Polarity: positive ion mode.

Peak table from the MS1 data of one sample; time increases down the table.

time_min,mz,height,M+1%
18.98,111.968,8.9e0,-
19.00,241.884,1.3e1,-
19.02,145.931,4.0e1,-
19.02,100.935,2.7e1,-
19.03,135.945,4.2e1,-
19.03,408.793,1.0e1,-
19.04,163.943,2.0e1,-
19.04,106.992,1.0e1,-
19.04,453.774,9.1e0,-
19.04,182.983,1.3e1,-
19.07,145.935,4.2e1,-
19.07,143.962,2.7e1,-
19.07,139.969,1.7e1,-
19.07,116.950,6.1e0,-
19.08,114.965,1.1e1,-
19.09,261.875,6.1e0,-
19.09,102.091,7.1e0,-
19.10,107.955,2.1e1,-
19.10,112.955,8.1e0,-
19.12,143.956,2.5e1,-
19.13,140.998,6.7e0,-
19.15,135.945,3.0e1,-
19.17,159.966,1.6e1,-
19.17,116.953,1.1e1,-
19.18,136.957,8.1e0,-
19.20,195.908,1.2e1,-
19.20,139.022,8.1e0,-
19.22,130.971,2.9e1,-
19.22,182.963,9.1e0,-
19.24,143.959,3.5e1,-
19.24,146.940,2.4e1,-
19.24,262.855,1.2e1,-
19.25,139.964,1.8e1,-
19.25,114.970,1.2e1,-
19.25,111.030,1.0e1,-
19.25,235.878,9.1e0,-
19.26,102.093,8.8e0,-
19.26,158.004,8.1e0,-
19.28,186.961,2.7e1,-
19.28,106.995,1.3e1,-
19.29,142.963,2.2e1,-
19.29,115.972,7.4e0,-
19.30,112.961,7.9e0,-
19.30,408.786,7.1e0,-
19.31,102.014,8.1e0,-
19.35,140.963,7.1e0,-
19.36,107.953,2.1e1,-
19.36,135.947,4.9e1,-
19.37,453.780,8.1e0,-
19.38,139.962,1.5e1,-
19.42,163.941,1.7e1,-
19.43,114.963,1.0e1,-
19.43,235.861,9.9e0,-
19.43,111.969,6.1e0,-
